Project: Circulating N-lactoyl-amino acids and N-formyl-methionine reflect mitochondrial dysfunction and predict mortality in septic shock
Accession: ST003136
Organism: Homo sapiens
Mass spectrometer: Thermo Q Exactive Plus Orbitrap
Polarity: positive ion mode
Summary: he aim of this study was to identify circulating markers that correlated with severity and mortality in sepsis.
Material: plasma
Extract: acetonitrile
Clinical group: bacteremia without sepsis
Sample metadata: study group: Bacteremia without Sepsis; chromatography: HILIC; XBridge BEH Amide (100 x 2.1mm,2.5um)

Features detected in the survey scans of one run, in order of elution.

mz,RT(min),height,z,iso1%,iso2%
312.130,3.39,5.9e5,-,-,-
124.087,3.39,5.4e5,-,-,-
285.123,3.39,3.2e5,-,-,-
180.088,3.39,2.1e5,-,-,-
475.171,3.39,2.0e5,-,-,-
426.321,3.39,1.9e5,-,-,-
167.045,3.39,1.1e5,-,-,-
788.611,3.39,5.7e4,-,-,-
315.134,3.39,5.7e4,-,-,-
223.096,3.41,3.9e5,1,15,-
181.086,3.41,2.8e5,1,13,-
133.049,3.41,1.2e5,-,-,-
156.077,3.41,9.3e4,-,-,-
97.028,3.41,7.2e4,-,-,-
85.028,3.41,7.1e4,-,-,-
186.185,3.41,7.0e4,-,-,-
139.087,3.41,6.6e4,-,-,-
243.127,3.41,6.4e4,-,-,-
220.137,3.41,6.1e4,-,-,-
269.074,3.41,5.3e4,-,-,-
355.262,3.41,5.0e4,-,-,-
373.273,3.41,4.8e4,-,-,-
148.042,3.41,4.8e4,-,-,-
214.090,3.41,3.7e4,-,-,-
109.076,3.41,3.4e4,-,-,-
229.082,3.43,2.3e5,-,-,-
367.222,3.43,1.8e5,1,23,-
272.185,3.43,1.4e5,-,-,-
157.061,3.43,1.0e5,-,-,-
181.061,3.43,9.8e4,-,-,-
79.228,3.43,8.4e4,-,-,-
211.071,3.43,8.0e4,-,-,-
514.337,3.43,4.5e4,-,-,-
284.116,3.43,3.3e4,-,-,-
351.066,3.43,3.0e4,-,-,-
160.133,3.45,2.8e5,-,-,-
114.128,3.45,1.7e5,-,-,-
257.149,3.45,1.1e5,-,-,-
152.057,3.45,9.4e4,-,-,-
122.096,3.45,9.0e4,-,-,-
240.071,3.45,7.7e4,-,-,-
83.085,3.45,6.1e4,-,-,-
175.053,3.45,3.3e4,-,-,-
154.086,3.45,3.0e4,-,-,-
116.107,3.47,8.9e5,1,6,-
125.163,3.47,3.3e5,-,-,-
139.050,3.47,2.3e5,-,-,-
159.051,3.47,9.7e4,-,-,-
179.147,3.47,9.0e4,-,-,-
79.006,3.47,7.0e4,-,-,-
79.450,3.47,6.6e4,-,-,-
170.081,3.47,4.0e4,-,-,-
140.034,3.47,3.3e4,-,-,-
402.285,3.47,3.1e4,-,-,-
88.076,3.49,4.0e5,-,-,-
259.092,3.49,1.8e5,-,-,-
122.024,3.49,5.2e4,-,-,-
224.128,3.49,4.4e4,-,-,-
461.304,3.49,4.1e4,-,-,-
223.071,3.49,4.0e4,-,-,-
206.102,3.49,3.7e4,-,-,-
164.057,3.49,3.1e4,-,-,-
169.061,3.49,3.1e4,-,-,-
159.117,3.52,7.1e4,-,-,-
318.227,3.52,5.3e4,-,-,-
337.274,3.52,4.8e4,-,-,-
205.122,3.52,4.3e4,-,-,-
419.552,3.52,3.7e4,-,-,-
174.058,3.52,3.4e4,-,-,-
344.189,3.52,2.9e4,-,-,-
416.191,3.54,5.0e5,1,25,-
199.083,3.54,2.2e5,-,-,-
603.292,3.54,1.9e5,1,39,-
377.145,3.54,1.3e5,1,21,-
621.303,3.54,1.1e5,-,-,-
171.088,3.54,7.7e4,-,-,-
583.323,3.54,7.2e4,-,-,-
88.063,3.54,6.2e4,-,-,-
601.334,3.54,5.0e4,-,-,-
498.342,3.54,4.6e4,-,-,-
361.273,3.54,4.5e4,-,-,-
185.030,3.54,4.2e4,-,-,-
354.227,3.54,3.2e4,-,-,-
638.329,3.54,3.2e4,-,-,-
118.068,3.54,3.1e4,-,-,-
121.032,3.54,3.1e4,-,-,-
163.042,3.56,7.0e5,1,8,-
126.066,3.56,3.8e5,-,-,-
258.170,3.56,3.0e5,1,14,-
102.128,3.56,9.0e4,-,-,-
110.071,3.56,7.2e4,-,-,-
581.309,3.56,6.4e4,-,-,-
285.027,3.56,5.2e4,-,-,-
599.319,3.56,3.9e4,-,-,-
459.288,3.56,3.8e4,-,-,-
150.112,3.58,3.0e5,-,-,-
240.159,3.58,2.9e5,1,15,-
583.255,3.58,2.7e5,-,-,-
298.114,3.58,2.0e5,1,10,-
579.293,3.58,1.7e5,1,30,-
